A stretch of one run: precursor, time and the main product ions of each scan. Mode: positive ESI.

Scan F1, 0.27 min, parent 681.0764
60.0565 / 40%, 119.1038 / 100%, 135.9005 / 8%, 155.0827 / 10%, 178.0864 / 21%, 265.0598 / 16%, 323.8410 / 8%, 324.0424 / 14%, 324.9392 / 8%, 339.8208 / 6%

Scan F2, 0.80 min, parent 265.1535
83.0501 / 5%, 101.0604 / 9%, 123.0927 / 11%, 154.9429 / 5%, 165.1021 / 100%, 166.1049 / 13%, 265.1548 / 73%

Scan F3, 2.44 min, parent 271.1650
94.0664 / 17%, 98.0983 / 7%, 108.0814 / 7%, 129.1015 / 7%, 136.0764 / 21%, 144.1039 / 7%, 152.0729 / 8%, 154.0841 / 13%, 171.1135 / 16%, 271.1653 / 100%

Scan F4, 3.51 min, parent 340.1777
86.0970 / 36%, 89.0602 / 70%, 103.0547 / 52%, 111.0428 / 34%, 120.0769 / 54%, 133.0852 / 92%, 145.0209 / 33%, 340.1783 / 100%

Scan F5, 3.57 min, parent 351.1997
73.0302 / 21%, 80.0548 / 16%, 84.0826 / 26%, 89.0599 / 100%, 120.0790 / 23%, 129.1008 / 41%, 133.0849 / 92%, 177.1099 / 57%, 183.1472 / 18%

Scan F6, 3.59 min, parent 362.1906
70.0663 / 14%, 89.0585 / 40%, 120.0804 / 25%, 133.0854 / 44%, 177.1107 / 20%, 259.1552 / 20%, 337.6692 / 15%, 359.6813 / 17%, 360.1919 / 21%, 362.1914 / 100%

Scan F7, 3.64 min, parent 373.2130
73.0294 / 17%, 89.0604 / 100%, 102.0675 / 31%, 111.0738 / 16%, 129.1006 / 13%, 131.0700 / 18%, 133.0851 / 95%, 144.0756 / 16%, 177.1115 / 34%, 349.1786 / 12%

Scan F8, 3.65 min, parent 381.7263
73.0304 / 13%, 87.0452 / 12%, 89.0604 / 100%, 102.0697 / 11%, 133.0851 / 98%, 174.0773 / 9%, 177.1115 / 46%, 233.0648 / 15%, 321.1220 / 9%, 359.1834 / 14%

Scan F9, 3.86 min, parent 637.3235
343.1656 / 35%, 344.1730 / 100%, 345.1766 / 23%, 346.1786 / 3%, 468.2502 / 2%, 469.2573 / 18%, 470.2619 / 6%, 512.2392 / 13%, 513.2421 / 5%, 637.3228 / 43%

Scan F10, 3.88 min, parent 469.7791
89.0602 / 49%, 110.0702 / 16%, 120.0828 / 28%, 133.0854 / 100%, 144.0753 / 18%, 166.0882 / 15%, 177.1108 / 51%, 343.1650 / 16%, 344.1734 / 51%, 345.1774 / 25%

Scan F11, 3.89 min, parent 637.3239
343.1654 / 33%, 344.1737 / 100%, 345.1763 / 27%, 469.2578 / 18%, 470.2607 / 8%, 512.2390 / 14%, 513.2390 / 5%, 633.8334 / 18%, 634.3439 / 16%, 637.3221 / 37%

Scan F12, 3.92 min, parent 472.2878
89.0603 / 8%, 133.0864 / 7%, 166.0863 / 19%, 180.1045 / 8%, 285.1617 / 7%, 296.0507 / 6%, 321.0457 / 9%, 345.1804 / 100%, 346.1854 / 26%, 470.2654 / 41%

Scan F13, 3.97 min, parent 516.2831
89.0590 / 6%, 133.0839 / 7%, 144.0769 / 5%, 166.0892 / 3%, 177.1104 / 5%, 178.1149 / 1%, 221.1381 / 3%, 513.2731 / 4%, 513.7736 / 3%, 516.2828 / 100%

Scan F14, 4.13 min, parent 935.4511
159.0913 / 30%, 229.1190 / 29%, 246.1451 / 30%, 284.1397 / 36%, 412.1979 / 56%, 529.2770 / 100%, 530.2800 / 31%, 708.3317 / 33%, 807.3981 / 81%, 808.4038 / 34%

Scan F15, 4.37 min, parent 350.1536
83.0864 / 7%, 126.0921 / 14%, 148.0750 / 9%, 152.0521 / 41%, 166.0867 / 100%, 167.0878 / 6%, 180.0471 / 97%, 181.0515 / 9%, 198.0591 / 26%, 199.0572 / 5%

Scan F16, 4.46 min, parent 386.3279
216.1977 / 8%, 237.1487 / 3%, 386.3278 / 100%

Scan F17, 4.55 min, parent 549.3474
299.1753 / 52%, 300.1830 / 100%, 301.1889 / 40%, 302.1870 / 8%, 424.2592 / 41%, 425.2644 / 30%, 426.2731 / 36%, 427.2787 / 8%, 547.3276 / 4%, 549.3432 / 60%

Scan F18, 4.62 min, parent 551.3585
299.1765 / 18%, 300.1851 / 40%, 301.1901 / 52%, 302.1934 / 7%, 424.2603 / 4%, 425.2662 / 6%, 426.2760 / 100%, 427.2786 / 24%, 549.3437 / 16%, 551.3623 / 56%

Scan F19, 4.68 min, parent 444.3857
108.0799 / 4%, 168.1010 / 19%, 209.1282 / 4%, 287.1360 / 4%, 301.1519 / 4%, 444.3823 / 100%

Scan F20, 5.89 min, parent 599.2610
142.9383 / 15%, 144.9307 / 2%, 311.1258 / 100%, 312.1281 / 13%, 313.1252 / 9%, 329.1382 / 4%, 599.2612 / 8%

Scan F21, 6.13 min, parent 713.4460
89.0585 / 1%, 120.0806 / 1%, 198.1230 / 1%, 311.1300 / 2%, 713.4455 / 100%

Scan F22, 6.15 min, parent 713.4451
133.0834 / 1%, 713.4454 / 100%

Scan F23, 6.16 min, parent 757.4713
133.0845 / 1%, 757.4708 / 100%

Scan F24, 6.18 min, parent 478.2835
89.0603 / 6%, 133.0849 / 9%, 147.0794 / 6%, 177.1141 / 5%, 305.1568 / 6%, 349.1843 / 6%, 393.2085 / 7%, 437.2348 / 9%, 475.2739 / 5%, 478.2816 / 100%

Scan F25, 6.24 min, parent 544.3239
90.0551 / 74%, 91.0580 / 3%, 95.0859 / 3%, 109.1009 / 3%, 183.1739 / 13%, 254.2108 / 2%, 272.2217 / 100%, 273.2255 / 16%, 274.2265 / 2%, 544.3226 / 17%

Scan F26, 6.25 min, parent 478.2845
133.0857 / 10%, 147.0788 / 10%, 191.1080 / 14%, 305.1554 / 11%, 393.2164 / 11%, 437.2321 / 21%, 475.2732 / 9%, 475.3005 / 10%, 475.7755 / 11%, 478.2834 / 100%

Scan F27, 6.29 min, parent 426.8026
90.0552 / 41%, 241.1483 / 15%, 259.1575 / 14%, 266.1792 / 46%, 284.1892 / 76%, 285.1919 / 15%, 302.2003 / 79%, 310.1684 / 61%, 328.1791 / 100%, 346.1917 / 21%

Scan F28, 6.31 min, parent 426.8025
90.0553 / 41%, 241.1477 / 17%, 259.1577 / 19%, 266.1790 / 49%, 284.1895 / 77%, 302.1995 / 75%, 310.1682 / 59%, 328.1784 / 100%, 329.1831 / 15%, 346.1900 / 23%

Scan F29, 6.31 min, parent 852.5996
310.1694 / 7%, 316.1855 / 100%, 328.1791 / 15%, 399.2164 / 6%, 537.3930 / 4%, 581.3832 / 68%, 582.3863 / 25%, 583.3884 / 5%, 599.3925 / 4%, 757.4711 / 5%

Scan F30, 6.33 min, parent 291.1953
112.0370 / 19%, 223.1379 / 18%, 235.0580 / 16%, 241.1473 / 23%, 243.1644 / 14%, 259.1595 / 32%, 261.1713 / 17%, 266.1773 / 46%, 284.1897 / 100%, 285.1939 / 16%

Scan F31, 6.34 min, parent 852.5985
310.1688 / 7%, 316.1855 / 100%, 328.1800 / 14%, 399.2175 / 6%, 537.3939 / 4%, 581.3837 / 72%, 582.3863 / 25%, 583.3903 / 6%, 599.3923 / 4%, 757.4719 / 5%

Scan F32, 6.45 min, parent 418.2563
184.0582 / 3%, 306.1266 / 10%, 317.1973 / 3%, 418.2567 / 100%

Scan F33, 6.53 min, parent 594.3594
591.3741 / 8%, 594.3639 / 100%

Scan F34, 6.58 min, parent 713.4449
713.4451 / 100%

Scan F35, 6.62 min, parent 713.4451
713.4454 / 100%

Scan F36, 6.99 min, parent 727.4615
133.0859 / 1%, 727.4612 / 100%

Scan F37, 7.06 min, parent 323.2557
95.0854 / 54%, 97.1013 / 74%, 135.1167 / 91%, 139.1118 / 100%, 149.1339 / 45%, 177.1609 / 46%, 186.2209 / 88%, 247.2413 / 93%, 265.2543 / 49%, 321.2132 / 66%

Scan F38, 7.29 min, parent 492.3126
194.0275 / 12%, 343.2230 / 9%, 395.1617 / 6%, 413.2344 / 5%, 431.2427 / 8%, 474.3047 / 100%, 475.3065 / 41%, 476.3114 / 12%, 492.3067 / 14%

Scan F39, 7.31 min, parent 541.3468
89.0603 / 14%, 343.2179 / 6%, 505.2850 / 5%, 538.3422 / 10%, 541.3422 / 100%

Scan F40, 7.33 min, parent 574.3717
343.2206 / 4%, 449.2927 / 31%, 450.2941 / 8%, 541.3430 / 4%, 571.2930 / 6%, 574.3737 / 100%

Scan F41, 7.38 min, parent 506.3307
208.0428 / 11%, 488.3202 / 100%, 489.3240 / 33%, 490.3224 / 9%

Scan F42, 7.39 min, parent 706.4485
581.3705 / 4%, 582.3697 / 4%, 706.4496 / 100%

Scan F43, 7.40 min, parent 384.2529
103.0545 / 9%, 131.0474 / 19%, 135.0447 / 100%, 136.0465 / 5%, 149.0597 / 8%, 161.0591 / 8%, 166.1254 / 6%, 175.0756 / 14%, 185.0646 / 6%, 311.1606 / 6%

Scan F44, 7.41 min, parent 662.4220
101.0594 / 4%, 537.3323 / 4%, 662.4245 / 100%

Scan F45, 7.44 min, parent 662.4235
101.0584 / 7%, 537.3431 / 13%, 662.4236 / 100%

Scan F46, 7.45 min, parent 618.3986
331.9530 / 13%, 393.9719 / 20%, 413.9762 / 11%, 415.9698 / 19%, 455.9890 / 25%, 475.9933 / 24%, 477.9877 / 41%, 540.0054 / 100%, 558.0167 / 32%, 618.3988 / 41%

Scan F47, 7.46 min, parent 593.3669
277.2145 / 3%, 593.3677 / 100%

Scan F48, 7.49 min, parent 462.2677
128.9512 / 4%, 181.0264 / 3%, 208.0439 / 31%, 209.0476 / 7%, 444.2574 / 72%, 445.2604 / 20%, 462.2661 / 100%

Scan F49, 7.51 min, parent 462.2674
208.0415 / 57%, 209.0462 / 8%, 416.2628 / 3%, 444.2563 / 84%, 445.2614 / 24%, 446.2541 / 7%, 447.2567 / 3%, 462.2674 / 100%

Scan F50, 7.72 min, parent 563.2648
128.9539 / 11%, 561.4088 / 16%, 563.2664 / 100%

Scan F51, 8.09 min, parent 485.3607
485.3602 / 100%

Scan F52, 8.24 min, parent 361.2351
359.2336 / 6%, 361.2354 / 100%

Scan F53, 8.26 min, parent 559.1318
175.1467 / 5%, 223.0608 / 7%, 299.0589 / 5%, 300.0663 / 5%, 301.2122 / 24%, 357.0677 / 12%, 358.0717 / 7%, 557.3444 / 10%, 557.4584 / 7%, 559.1309 / 100%

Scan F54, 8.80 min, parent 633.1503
223.0629 / 7%, 225.0622 / 4%, 285.0096 / 4%, 287.0067 / 3%, 301.0597 / 5%, 329.2467 / 3%, 355.0678 / 7%, 356.0714 / 7%, 357.0691 / 11%, 633.1497 / 100%

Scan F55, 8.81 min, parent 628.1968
223.0633 / 63%, 225.0425 / 29%, 281.0486 / 19%, 285.0101 / 38%, 299.0626 / 39%, 355.0691 / 100%, 356.0709 / 42%, 357.0699 / 32%, 359.0316 / 17%, 371.1001 / 18%

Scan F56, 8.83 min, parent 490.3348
184.8899 / 2%, 208.0433 / 9%, 472.2382 / 2%, 472.3245 / 100%, 473.3283 / 32%, 474.3277 / 10%, 490.3298 / 2%

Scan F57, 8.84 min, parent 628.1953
223.0637 / 46%, 225.0431 / 26%, 281.0513 / 18%, 285.0086 / 28%, 299.0616 / 31%, 355.0688 / 100%, 356.0698 / 35%, 359.0300 / 16%, 371.1011 / 16%, 625.3950 / 24%

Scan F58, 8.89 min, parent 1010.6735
254.2118 / 2%, 1010.6748 / 100%

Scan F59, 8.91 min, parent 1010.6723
254.2088 / 5%, 1010.6736 / 100%

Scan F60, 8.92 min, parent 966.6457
102.0668 / 1%, 254.2131 / 3%, 255.2168 / 2%, 945.6685 / 1%, 966.6490 / 100%

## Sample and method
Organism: Homo sapiens
Acquired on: maXis
Preparation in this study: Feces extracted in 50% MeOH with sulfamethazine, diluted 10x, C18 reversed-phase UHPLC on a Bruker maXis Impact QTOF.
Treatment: with buffer
Method: C18 RP-UHPLC, Bruker maXis Impact
Extract: 50% methanol
Material: feces
Clinical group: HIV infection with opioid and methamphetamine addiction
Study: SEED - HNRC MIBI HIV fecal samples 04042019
